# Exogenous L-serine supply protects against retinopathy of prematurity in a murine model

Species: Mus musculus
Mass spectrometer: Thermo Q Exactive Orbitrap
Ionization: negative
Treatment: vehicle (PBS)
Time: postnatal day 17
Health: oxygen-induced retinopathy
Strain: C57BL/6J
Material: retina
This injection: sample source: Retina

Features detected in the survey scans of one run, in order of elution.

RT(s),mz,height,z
218,231.9993,1.6e4,-
218,723.5143,1.6e4,-
218,85.0394,1.5e4,-
218,847.5870,1.5e4,-
218,115.5326,1.4e4,-
218,67.1819,1.2e4,-
218,254.1032,1.2e4,-
219,170.0457,4.8e4,-
219,199.9632,4.8e4,-
219,84.7670,3.7e4,-
219,215.0672,3.6e4,-
219,197.0817,3.6e4,-
219,162.9014,3.3e4,-
219,137.0046,3.2e4,-
219,231.0986,3.2e4,-
219,264.0991,2.9e4,-
219,108.0440,2.8e4,-
219,189.9622,2.3e4,-
219,219.0873,2.2e4,-
219,132.0188,2.0e4,-
219,190.0606,2.0e4,-
219,190.0800,2.0e4,-
219,199.0974,1.9e4,-
219,575.2429,1.9e4,-
219,149.0341,1.8e4,-
219,83.8193,1.7e4,-
219,244.1190,1.7e4,-
219,148.0085,1.7e4,-
219,88.8882,1.3e4,-
220,848.6003,1.0e5,-
220,135.0049,8.3e4,-
220,766.5380,7.2e4,1
220,121.0279,4.4e4,-
220,774.5420,4.4e4,-
220,288.0370,4.3e4,-
220,254.9105,3.8e4,-
220,78.9656,2.8e4,-
220,298.0212,2.7e4,-
220,462.3531,2.5e4,-
220,312.0371,2.3e4,-
220,157.3296,2.2e4,-
220,906.2023,2.1e4,-
220,214.0913,1.8e4,-
220,78.3613,1.7e4,-
220,167.0558,1.7e4,-
220,100.6912,1.5e4,-
220,69.8981,1.4e4,-
221,150.0004,9.7e4,-
221,115.0750,5.1e4,-
221,78.3920,4.0e4,-
221,180.0763,3.2e4,-
221,84.7677,2.6e4,-
221,100.6904,2.5e4,-
221,86.1883,1.7e4,-
221,103.0387,1.6e4,-
221,257.2383,1.6e4,-
223,222.0249,5.0e4,-
223,135.0025,4.5e4,-
223,119.0348,3.5e4,-
223,371.9327,1.9e4,-
223,203.0752,1.3e4,-
223,871.5858,1.2e4,-
224,849.6025,4.6e4,-
224,67.0289,3.6e4,-
224,133.9903,3.1e4,-
224,128.9660,2.9e4,-
224,253.0830,2.3e4,-
224,156.9391,2.0e4,-
224,751.5448,1.7e4,-
224,78.3933,1.7e4,-
224,127.8958,1.5e4,-
225,107.0148,3.9e4,-
225,92.0322,3.0e4,-
225,192.0321,2.9e4,-
225,213.0767,2.8e4,-
225,266.1147,2.7e4,-
225,198.9707,2.6e4,-
225,135.0378,2.5e4,-
225,226.0832,2.1e4,-
225,268.0940,2.0e4,-
225,222.0771,2.0e4,-
225,249.0881,1.9e4,-
225,83.0100,1.5e4,-
227,121.0274,1.8e4,-
228,575.2204,1.6e4,-
229,194.8671,2.9e4,-
229,94.0034,1.6e4,-
229,214.8312,1.3e4,-
230,241.1193,1.8e4,-
230,296.1250,1.5e4,-
230,145.0584,1.2e4,-
232,154.0395,1.2e4,-
233,205.8656,2.1e4,-
234,194.9722,1.6e4,-
235,196.8653,2.8e4,-
235,236.0770,2.2e4,-
235,121.0275,1.4e4,-
235,166.0969,1.3e4,-
238,212.8333,1.5e4,-
238,89.0231,1.2e4,-
239,115.0386,1.6e4,-
239,834.5261,1.4e4,-
241,188.1099,1.6e4,-
242,74.9894,2.6e4,-
242,220.0634,1.8e4,-
242,281.1415,1.4e4,-
242,84.7682,1.4e4,-
242,311.2943,1.3e4,-
242,92.0203,1.3e4,-
242,258.1097,1.2e4,-
243,106.0201,1.0e5,-
243,106.0597,9.1e4,-
243,107.0553,3.1e4,-
243,96.0441,1.9e4,-
243,93.0000,1.6e4,-
243,83.0377,1.3e4,-
243,148.0864,1.2e4,-
244,128.0160,3.1e4,-
244,94.0033,1.5e4,-
246,234.0982,1.5e4,-
246,191.0752,1.5e4,-
246,126.0657,1.2e4,-
247,178.0969,1.3e4,-
247,203.0752,1.2e4,-
248,131.0698,5.1e4,-
248,248.9573,3.5e4,-
248,211.0202,2.1e4,-
248,250.9556,1.5e4,-
250,207.0106,1.9e4,-
250,245.1142,1.7e4,-
250,222.0297,1.6e4,-
250,254.1146,1.6e4,-
250,103.0288,1.6e4,-
250,178.0799,1.6e4,-
250,74.0234,1.4e4,-
250,225.7944,1.4e4,-
250,183.0296,1.4e4,-
250,161.0534,1.3e4,-
250,69.9231,1.3e4,-
250,195.0872,1.3e4,-
250,276.0990,1.3e4,-
250,121.0028,1.2e4,-
251,83.0373,1.5e4,-
252,250.0833,1.3e4,-
253,166.0606,5.1e4,-
253,124.0582,2.0e4,-
253,253.1193,2.0e4,-
253,168.0762,1.9e4,-
253,181.0715,1.8e4,-
253,96.9587,1.7e4,-
253,150.9963,1.6e4,-
253,85.0394,1.5e4,-
253,256.0939,1.5e4,-
253,221.1029,1.2e4,-
255,284.1251,1.3e4,-
256,216.9851,6.0e4,-
256,164.0370,2.5e4,-
256,221.7991,1.7e4,-
256,135.9694,1.4e4,-
256,281.1143,1.2e4,-
257,160.0612,7.2e4,-
257,107.0551,4.0e4,-
257,181.9724,3.9e4,-
257,166.9822,3.7e4,-
257,146.0430,3.1e4,-
257,226.0720,2.7e4,-
257,218.9833,2.4e4,-
257,205.1079,1.6e4,-
257,208.0092,1.5e4,-
257,150.0486,1.3e4,-
259,117.0192,7.4e4,-
259,176.0193,6.3e4,-
259,146.0456,3.7e4,-
259,179.0558,3.5e4,-
259,175.0973,2.6e4,-
259,212.0562,2.5e4,-
259,207.0871,2.5e4,-
259,100.0390,2.3e4,-
259,218.0669,2.2e4,-
259,232.1189,1.9e4,-
259,223.7969,1.8e4,-
259,246.0982,1.8e4,-
259,94.0033,1.7e4,-
259,208.0613,1.7e4,-
259,162.9803,1.6e4,-
259,109.0599,1.2e4,-
259,235.0724,1.2e4,-
261,153.9799,3.1e4,-
261,178.9821,1.3e4,-
264,203.0559,2.6e4,-
264,135.0184,1.8e4,-
264,147.0741,1.7e4,-
264,110.0708,1.6e4,-
264,174.0850,1.5e4,-
264,228.0989,1.5e4,-
264,265.1193,1.3e4,-
264,139.0691,1.2e4,-
265,119.9746,4.8e4,-
265,107.0147,3.9e4,-
265,149.0704,1.8e4,-
265,83.0099,1.6e4,-
266,134.0581,3.2e4,-
266,176.0643,1.9e4,-
266,149.0341,1.3e4,-
268,192.0762,1.9e4,-
268,169.9736,1.4e4,-
270,99.0186,3.7e4,-
270,114.0182,2.3e4,-
270,178.0969,1.3e4,-
270,182.0113,1.3e4,-
271,133.9902,5.8e4,-
271,307.9162,3.2e4,-
271,305.9179,3.1e4,-
271,165.0402,2.1e4,-
271,75.0074,1.5e4,-
271,153.0290,1.3e4,-
271,271.0745,1.2e4,-
273,190.0527,8.5e4,-
273,121.0279,5.0e4,-
273,285.2697,2.3e4,-
273,84.7668,1.8e4,-
273,96.9835,1.8e4,-
273,73.0282,1.4e4,-
273,107.0599,1.2e4,-
274,101.0595,5.1e4,-
274,188.0813,2.6e4,-
274,123.0297,2.3e4,-
274,120.0426,2.1e4,-
274,160.0864,1.7e4,-
274,78.3922,1.5e4,-
274,173.0565,1.4e4,-
274,126.0657,1.3e4,-
274,93.0189,1.2e4,-
275,106.0201,1.0e5,-
275,107.0150,3.8e4,-
275,199.0803,1.9e4,-
275,100.9843,1.5e4,-
275,196.0071,1.5e4,-
275,195.0146,1.4e4,-
275,69.9233,1.2e4,-
276,135.0297,5.9e4,-
276,132.8663,2.9e4,-
276,238.0377,2.2e4,-
276,341.1942,2.0e4,-
276,217.1079,1.8e4,-
276,499.1479,1.7e4,-
276,254.1146,1.5e4,-
276,125.0534,1.3e4,-
276,203.0671,1.3e4,-
276,201.0960,1.2e4,-
278,94.0398,3.1e4,-
278,144.0187,1.5e4,-
278,143.0810,1.4e4,-
278,145.0585,1.2e4,-
278,762.5046,1.2e4,-
278,109.0597,1.2e4,-
278,226.0913,1.2e4,-
279,134.0581,3.7e4,-
279,177.0402,3.1e4,-
279,96.0078,3.0e4,-
279,115.5877,1.5e4,-
279,259.0936,1.4e4,-
279,462.3467,1.3e4,-
279,906.1978,1.2e4,-
279,828.3519,1.2e4,-
281,152.9846,3.1e4,-
281,93.0274,1.7e4,-
281,162.0293,1.6e4,-
281,78.3914,1.5e4,-
281,250.0833,1.4e4,-
281,126.0374,1.2e4,-
281,190.0607,1.2e4,-
281,180.0399,1.2e4,-
283,79.0289,3.8e4,-
283,134.0537,3.3e4,-
283,217.0827,2.9e4,-
283,94.9622,2.5e4,-
283,141.0191,2.2e4,-
283,185.0565,2.0e4,-
283,156.9390,1.9e4,-
283,115.0498,1.9e4,-
283,123.0378,1.7e4,-
283,136.0137,1.5e4,-
283,105.0318,1.4e4,-
283,111.0378,1.3e4,-
283,162.0404,1.3e4,-
283,97.0030,1.2e4,-
283,157.3277,1.2e4,-
283,128.9402,1.2e4,-
284,191.0559,4.1e4,-
284,138.0293,3.6e4,-
284,119.0474,2.4e4,-
284,126.0293,2.3e4,-
284,257.2384,2.0e4,-
284,84.0078,1.8e4,-
284,194.9721,1.5e4,-
284,110.0709,1.4e4,-
284,327.1895,1.3e4,-
284,74.0234,1.2e4,-
284,129.0905,1.2e4,-
285,106.0591,1.0e5,-
285,241.0815,8.8e4,1
285,279.2316,1.8e4,-
285,130.9296,1.6e4,-
286,279.1099,1.6e4,-
288,154.0606,2.4e4,-
290,88.4966,1.2e4,-
290,163.0055,1.2e4,-
291,117.0542,6.7e4,-
291,94.9959,2.6e4,-
291,136.9899,1.4e4,-
292,94.9628,2.1e4,-
294,134.0581,3.2e4,-
294,134.0457,2.4e4,-
294,214.0912,1.7e4,-
294,132.0291,1.2e4,-
294,126.0545,1.2e4,-
295,117.0192,5.1e4,-
295,189.0402,1.4e4,-
295,296.1252,1.3e4,-
295,209.0566,1.2e4,-
296,233.1016,2.4e4,-
299,110.9566,3.5e4,-
300,152.0007,9.6e4,-
300,105.9346,6.1e4,-
300,151.0497,3.0e4,-
300,89.0231,2.5e4,-
300,155.9454,2.3e4,-
300,327.1787,2.2e4,-
300,499.1477,1.8e4,-
300,78.3920,1.4e4,-
300,73.0282,1.3e4,-
301,107.0599,1.4e4,-
301,221.0293,1.3e4,-
301,83.0102,1.2e4,-
303,106.0196,9.8e4,-
303,116.9271,8.7e4,-
303,176.0371,4.0e4,-
303,180.0319,2.0e4,-
303,121.0280,1.8e4,-
303,137.0260,1.4e4,-
303,513.1629,1.2e4,-
303,135.9435,1.2e4,-
303,71.0125,1.2e4,-
304,202.0164,1.8e4,-
305,139.0055,1.7e4,-
305,99.0074,1.4e4,-
305,143.0698,1.4e4,-
305,156.9426,1.2e4,-
307,173.9559,4.3e4,-
307,292.8900,2.2e4,-
307,237.0904,2.2e4,-
307,336.8971,2.0e4,-
307,177.0212,1.8e4,-
307,128.0160,1.5e4,-
308,106.0594,1.0e5,-
308,135.0297,4.9e4,-
308,88.4971,1.2e4,-
308,203.0671,1.2e4,-
308,136.0138,1.2e4,-
308,103.0288,1.2e4,-
309,138.0545,4.0e4,-
309,222.0770,1.8e4,-
309,208.0613,1.6e4,-
309,230.0669,1.4e4,-
309,150.9963,1.3e4,-
309,91.0123,1.2e4,-
309,239.0674,1.2e4,-
310,106.0202,9.7e4,-
310,117.0192,5.8e4,-
310,217.8344,5.7e4,-
310,134.0581,3.8e4,-
310,204.0651,3.6e4,-
310,188.0927,3.4e4,-
310,316.7378,2.8e4,-
310,206.8358,2.0e4,-
310,224.8021,1.8e4,-
310,84.7675,1.8e4,-
310,190.0606,1.6e4,-
310,189.0026,1.6e4,-
312,254.1033,1.5e4,-
312,173.0646,1.4e4,-
312,217.1080,1.4e4,-
313,181.9723,2.5e4,-
313,158.0265,1.2e4,-
314,163.0166,2.4e4,-
314,180.0320,2.0e4,-
314,153.0653,1.6e4,-
314,210.0426,1.3e4,-
316,196.9927,7.7e4,-
316,232.9232,5.7e4,-
316,194.9043,5.1e4,-
316,194.9383,3.0e4,-
316,174.9532,2.5e4,-
316,136.0059,2.0e4,-
316,212.8332,1.6e4,-
316,485.1321,1.5e4,-
316,178.9822,1.5e4,-
316,310.9007,1.5e4,-
316,214.8313,1.3e4,-
